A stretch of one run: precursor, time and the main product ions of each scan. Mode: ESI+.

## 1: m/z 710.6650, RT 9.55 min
strong (>30%): 264.2680 411.3872 675.6234
medium (5-30%): 339.2875 530.5232 548.5339
weak (<5%): 252.2633 282.2744 311.2587 325.2678 325.2840 425.3881 425.4140 437.3597 439.4184 532.5499 577.5334 605.5419 693.6320 693.6575

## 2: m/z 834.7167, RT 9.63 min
strong (>30%): 575.5008 577.5141 603.5339
medium (5-30%): 88.1133 549.4860
weak (<5%): 59.0629 184.0721 523.4706 535.4333 561.4460 775.5822 817.6752 817.7036 832.0393

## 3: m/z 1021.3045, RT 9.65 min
strong (>30%): 1002.8682 1003.8730
medium (5-30%): 264.2691 558.5566 576.5722 1021.3087
weak (<5%): 262.2554 282.2763 427.3083 559.5635 560.5660 577.5695 594.5847 604.6114

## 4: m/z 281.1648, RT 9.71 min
strong (>30%): 149.0220 150.0260 151.0273
medium (5-30%): 206.0909 207.0898 281.1649
weak (<5%): 65.0414 93.0345 121.0277 122.0325 123.0335 205.0811

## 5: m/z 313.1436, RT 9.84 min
strong (>30%): 91.0545 149.0224 313.1418
medium (5-30%): 121.0271 205.0871 239.0737 281.2483 295.1638 296.2004
weak (<5%): 123.1162 217.2015 240.1238 295.2086

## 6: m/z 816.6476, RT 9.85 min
strong (>30%): 549.4872
medium (5-30%): 184.0733 233.1897 495.4421 517.4249 519.4400 543.4418 545.4548 571.4673 575.5025 577.5156 603.5338 799.6734
weak (<5%): 185.0761 313.2742 339.2863 521.4594 547.4731 573.4897 599.5026 601.5179 781.6671

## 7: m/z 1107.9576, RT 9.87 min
strong (>30%): 1107.9595
medium (5-30%): 1031.9015 1072.9042 1090.9187
weak (<5%): 264.2676 628.6028 630.6182 631.6279 646.6216 648.6207 1030.8969 1049.9081

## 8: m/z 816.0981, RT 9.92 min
strong (>30%): 184.0730
weak (<5%): 124.9994 185.0768 186.0790 545.4539 577.5200 797.6900

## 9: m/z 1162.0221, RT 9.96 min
strong (>30%): 1056.9154 1162.0302
medium (5-30%): 630.6183 1074.9281
weak (<5%): 88.1134 264.2716 409.2939 427.3004 612.6038 628.5920 648.6174 1101.8191 1101.8606 1101.9189 1126.9479

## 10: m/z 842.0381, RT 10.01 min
strong (>30%): 184.0717
medium (5-30%): 687.6191 823.6870 823.7154
weak (<5%): 124.9973

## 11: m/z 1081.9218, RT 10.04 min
strong (>30%): 1081.9335
medium (5-30%): 637.6333 654.6362 655.6428 782.6448 1063.9198
weak (<5%): 264.2680 602.5756 602.6028 620.5933 630.6171 635.6204 636.6279 648.6251 680.6536 681.6600 810.6865 1046.9280 1063.9650 1064.8832 1064.9254 1064.9473

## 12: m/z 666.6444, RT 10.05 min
strong (>30%): 648.6263
medium (5-30%): 264.2688 618.6112 630.6151 666.6371
weak (<5%): 252.2691 282.2792 384.3790

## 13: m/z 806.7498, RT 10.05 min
strong (>30%): 507.4405 509.4546 533.4561 535.4678 547.4672 549.4846 561.4853 575.5031 577.5209
medium (5-30%): 184.0723 313.2738 519.4393 521.4532 523.4720 537.4863 551.5016 563.5010 589.5163 591.5264 789.6837
weak (<5%): 339.2879 591.5430

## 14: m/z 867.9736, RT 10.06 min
strong (>30%): 523.4708 595.4736
medium (5-30%): 88.1154 184.0728 285.2499 311.2310 563.7955 575.5137 579.5358 587.4886 593.5078 595.4418 597.4962 623.4983 651.5526 682.5984 683.6023 684.6058 780.6251 808.5848 808.6255 850.7522

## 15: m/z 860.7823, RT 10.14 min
strong (>30%): 561.4832 562.4897 563.4938 575.4962 587.4948 589.5123 600.5074 601.5123 843.7328
medium (5-30%): 559.4754 560.4750 564.5073 565.5081 573.4852 574.4901 576.5067 577.5108 586.4948 588.5115 602.5249 603.5239 675.6292

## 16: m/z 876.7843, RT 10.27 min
strong (>30%): 876.7865
medium (5-30%): 575.4952 576.5048 577.5085 578.5161 579.5186 601.5110 602.5187 603.5227 605.5364 859.7624
weak (<5%): 263.2292 574.4932 580.5291 581.5275 600.5077 604.5331 691.6523 841.7516 858.7640

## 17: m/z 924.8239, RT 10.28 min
strong (>30%): 599.5020 601.5170 625.5175 627.5327 907.7726
medium (5-30%): 289.2533 575.5022 576.5044 577.5150 578.5219 579.5250 597.4860 603.5308 624.5047 629.5508 650.5206 651.5274 889.7628 921.8509
weak (<5%): 263.2371 337.2739 339.2884

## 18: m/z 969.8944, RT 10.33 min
strong (>30%): 88.1131
medium (5-30%): 89.1167
weak (<5%): 966.7786

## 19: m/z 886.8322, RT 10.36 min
strong (>30%): 587.5045 589.5196 599.5045 601.5200 869.7615
medium (5-30%): 573.4880 575.5042 591.5352 603.5359 613.5209 615.5358 851.7497
weak (<5%): 184.0740 245.2279 261.2224 263.2378 265.2547 337.2759 339.2914 563.5021 585.4884 883.9495

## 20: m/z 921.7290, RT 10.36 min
strong (>30%): 921.7319
medium (5-30%): 88.1129
weak (<5%): 89.1156 116.1424 575.5193 576.5046 601.5234 613.9248 614.8983 615.9080 616.9010 616.9220 624.4997 648.5047 853.6974 853.7243 853.7675 862.7696 879.7314 906.7457 906.7833 918.8654

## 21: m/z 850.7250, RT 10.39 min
strong (>30%): 550.4913 551.4968 552.5065 553.5103 575.5034 576.5064 577.5096 578.5217 579.5251
medium (5-30%): 549.4877 604.5389 605.5422 833.7495
weak (<5%): 239.2355 263.2372 264.2416 313.2745 314.2769 548.4713 603.5335 815.7365 848.0607

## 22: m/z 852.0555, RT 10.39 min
strong (>30%): 551.4943 552.5018 553.5090 576.5061 577.5099 578.5135
medium (5-30%): 550.4898 554.5133 575.5026 579.5251 580.5262 605.5400 834.7462
weak (<5%): 239.2367 263.2368 264.2402 265.2467 549.4843 604.5394 606.5423 816.7454 849.0543

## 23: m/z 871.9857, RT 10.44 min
strong (>30%): 184.0730
medium (5-30%): 185.0724 573.4885 574.4969 575.5060 599.5000 600.5142 601.5300 686.6177 687.6263
weak (<5%): 572.4767 598.4918 854.7303

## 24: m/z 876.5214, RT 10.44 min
strong (>30%): 575.5027 576.5063 577.5115 578.5212 579.5251 601.5184 602.5220 603.5255
medium (5-30%): 604.5372 605.5400 858.7630 859.7665
weak (<5%): 263.2373 264.2402 265.2510 266.2558 313.2735 314.2762 339.2891 574.4900 841.7545 873.9893

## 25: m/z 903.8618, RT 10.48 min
strong (>30%): 602.5193 603.5235 604.5285 605.5384 606.5421 886.7835
medium (5-30%): 600.5051 601.5139 868.7700 900.9252
weak (<5%): 263.2346 264.2392 265.2483 266.2547 339.2864 340.2913 577.5100 578.5173 579.5236 629.5402 630.5450 885.7783

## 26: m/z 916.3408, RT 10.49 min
strong (>30%): 611.8779 612.8845 916.3384
medium (5-30%): 613.8898
weak (<5%): 59.0628 601.5156 602.5195 603.5257 610.8699 614.8913 615.5258 616.5375 617.5427 618.5535 619.5535

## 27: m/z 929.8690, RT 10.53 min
strong (>30%): 603.5291 604.5349 605.5406 628.5366 629.5436 630.5489 631.5583 632.5609 912.8012
medium (5-30%): 184.0730 578.5176 579.5245 580.5293 600.5045 601.5129 602.5191 606.5441 627.5270 655.5560 656.5601 894.7838 926.8452

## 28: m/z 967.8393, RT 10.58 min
strong (>30%): 882.7603 967.8314
medium (5-30%): 59.0643 907.7593 907.8043 909.7274 964.7070
weak (<5%): 882.7988 909.7977 923.7805 964.5687

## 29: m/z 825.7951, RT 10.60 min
strong (>30%): 551.5029 552.5063
weak (<5%): 239.2339 523.4677 524.4727 580.5368

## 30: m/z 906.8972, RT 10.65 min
strong (>30%): 604.5336 605.5385 606.5432 607.5471
medium (5-30%): 602.5179 603.5269 608.5568 609.5614 889.8026
weak (<5%): 265.2487 266.2551 267.2578 341.2947 577.5107 578.5156 579.5172 580.5234 631.5558 632.5592 633.5646 871.7892 903.9254

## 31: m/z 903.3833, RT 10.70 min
strong (>30%): 601.5184 603.5332 604.5375 605.5491
medium (5-30%): 602.5232 606.5536 629.5517 885.7922 886.7953
weak (<5%): 247.2426 263.2376 265.2532 339.2902 341.3059 575.5041 576.5070 577.5198 578.5226 630.5548 867.7798 868.7825 900.9368

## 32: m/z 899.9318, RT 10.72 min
strong (>30%): 599.5032 600.5046 601.5184 602.5232 882.7568
medium (5-30%): 184.0730 578.5231 603.5320 604.5334 617.5461
weak (<5%): 626.5122 864.7533

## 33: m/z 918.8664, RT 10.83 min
strong (>30%): 603.5323 605.5470 618.5509 619.5620
medium (5-30%): 577.5189 591.5295 602.5200 604.5367 617.5482 620.5628 621.5709 631.5643 901.8065 904.8157
weak (<5%): 593.5308 601.5182 607.5476 616.5265 645.5922 887.8146 901.8362 904.8574

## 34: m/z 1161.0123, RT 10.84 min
strong (>30%): 630.6140 792.6619 1143.0416
medium (5-30%): 262.2503 264.2664 612.6021 618.6232 632.6298 648.6300 774.5392 792.6939 881.8567 904.8239 1157.3182

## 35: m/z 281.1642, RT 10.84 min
strong (>30%): 149.0235 150.0269 151.0287
medium (5-30%): 206.0936 207.0929 281.1677
weak (<5%): 57.0706 65.0379 93.0357 121.0274 122.0318 123.0347 205.0864

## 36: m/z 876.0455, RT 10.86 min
strong (>30%): 575.5034 576.5060 577.5173 578.5215 601.5153 602.5223
medium (5-30%): 603.5333 604.5381 690.6460 858.7589
weak (<5%): 184.0722 263.2397 265.2541 579.5250

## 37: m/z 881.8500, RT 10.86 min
strong (>30%): 578.5192 579.5250 580.5311 581.5384 582.5424 606.5546 607.5549 608.5583
medium (5-30%): 577.5192 605.5485
weak (<5%): 599.4961 864.7837

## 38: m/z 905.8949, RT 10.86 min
strong (>30%): 603.5314 604.5358 605.5467 606.5503
medium (5-30%): 265.2525 576.5063 577.5175 578.5211 607.5700 608.5634 631.5652 632.5679 888.8079 902.9465
weak (<5%): 266.2563 267.2688 339.2899 341.3047 575.5028 602.6108 608.1697 870.7988

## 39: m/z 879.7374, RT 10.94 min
strong (>30%): 577.5182 578.5224 579.5315 580.5365 605.5490 606.5535
weak (<5%): 597.4842 604.5381 862.7940

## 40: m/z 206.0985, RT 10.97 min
strong (>30%): 105.9521 119.0285 149.0235 150.0284 164.9540 164.9651 171.0986 171.9676
medium (5-30%): 57.0741 62.9310 88.1106 131.0747 164.1127 170.9595 187.9959 189.1093 192.9644
weak (<5%): 125.0899

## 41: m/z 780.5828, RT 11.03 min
strong (>30%): 389.3070 780.5871
medium (5-30%): 392.2924
weak (<5%): 223.0457 294.3180 364.2526 417.3378 639.5619 731.7306 762.5516 778.1248

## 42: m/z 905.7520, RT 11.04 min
strong (>30%): 603.5359 604.5382 605.5471 606.5538
medium (5-30%): 578.5219 632.5663 888.8090
weak (<5%): 577.5187 607.5635 608.5654 631.5628 902.8777 902.9473

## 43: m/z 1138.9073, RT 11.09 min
strong (>30%): 502.2904 1138.9127
medium (5-30%): 752.5558
weak (<5%): 339.2876 414.2750 459.2476 937.8207

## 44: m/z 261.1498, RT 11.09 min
strong (>30%): 98.9775 99.9789 158.9953 160.0137 201.0738
medium (5-30%): 141.0412 142.0310 160.0354 226.1831 244.1968

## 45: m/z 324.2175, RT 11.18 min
strong (>30%): 149.0240 205.0831 279.1602
medium (5-30%): 88.1079 264.0083 307.2476
weak (<5%): 57.0697 86.0937 156.1335 181.0576 204.9857 271.1759

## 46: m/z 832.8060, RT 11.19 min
strong (>30%): 535.5441 559.5425 832.8083
medium (5-30%): 533.5248 561.5593
weak (<5%): 184.0699 257.2462 263.2316 535.4789 647.5944 659.5861 691.6639 717.6837 745.4711 773.5080 774.4994 774.5980 815.4789 815.8052 815.8702 830.0024 830.1671

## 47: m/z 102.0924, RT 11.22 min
strong (>30%): 60.0470 60.0831
medium (5-30%): 58.0676 74.0978 102.0916
weak (<5%): 53.0031 57.0739 59.9005 61.0686 72.0833 84.0806

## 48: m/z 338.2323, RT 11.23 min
strong (>30%): 59.0623
medium (5-30%): 60.0645 60.0837 83.0890 101.0568 256.2735 279.1645 321.3240
weak (<5%): 88.1107 97.1002 135.1149 149.0160 149.0246 303.3046 321.2625

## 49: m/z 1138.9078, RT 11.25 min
strong (>30%): 1138.9141
medium (5-30%): 502.2884 752.5509
weak (<5%): 459.2444 752.4704 940.8477

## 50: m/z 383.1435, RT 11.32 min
strong (>30%): 301.1396
medium (5-30%): 383.1413
weak (<5%): 81.0684 102.1310 131.0914 157.1028 366.3360

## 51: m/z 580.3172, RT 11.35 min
strong (>30%): 301.1411 302.1432
weak (<5%): 300.1859 302.0831

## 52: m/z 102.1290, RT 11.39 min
strong (>30%): 60.0466 60.0830 102.1269
medium (5-30%): 58.0675 74.0976
weak (<5%): 53.0048 57.0722 61.0657 72.0830 84.0818

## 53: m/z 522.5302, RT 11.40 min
strong (>30%): 522.5347
medium (5-30%): 505.5098
weak (<5%): 88.1078 132.1358 184.0796 448.4357 448.4568 448.4668 520.8578

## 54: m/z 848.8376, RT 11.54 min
strong (>30%): 549.4847 575.5015 577.5160
medium (5-30%): 549.5565 551.5001 575.5707 603.5331
weak (<5%): 313.2737 547.4724 550.4853 574.4847 576.5032 663.6121 831.7391

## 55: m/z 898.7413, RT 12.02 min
strong (>30%): 599.5023 601.5178 881.7545
medium (5-30%): 603.5338
weak (<5%): 184.0727 577.5160 625.5179 713.6445 863.7473 895.9100

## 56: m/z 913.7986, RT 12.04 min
strong (>30%): 913.7923
weak (<5%): 59.0625 600.5118 616.5175 773.5176 826.5356 826.5697 828.5625 853.5193 853.5662 853.7234 855.7294 855.7652 877.5511 895.7834 896.7701

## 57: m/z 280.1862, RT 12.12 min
strong (>30%): 149.0231 150.0264
medium (5-30%): 205.0854 206.0890
weak (<5%): 93.0340 121.0284 122.0317

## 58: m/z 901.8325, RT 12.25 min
strong (>30%): 601.5180 602.5215 604.5375
medium (5-30%): 603.5303 884.7778
weak (<5%): 184.0724 600.5038 866.7662 898.9238

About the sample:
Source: Mus musculus
Study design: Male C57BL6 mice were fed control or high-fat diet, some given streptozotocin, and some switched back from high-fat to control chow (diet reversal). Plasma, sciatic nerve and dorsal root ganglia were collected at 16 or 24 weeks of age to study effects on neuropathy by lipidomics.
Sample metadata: strain: C57BL/6; time: 24 weeks of age; treatment: high-fat diet plus streptozotocin; material: sciatic nerve
Project: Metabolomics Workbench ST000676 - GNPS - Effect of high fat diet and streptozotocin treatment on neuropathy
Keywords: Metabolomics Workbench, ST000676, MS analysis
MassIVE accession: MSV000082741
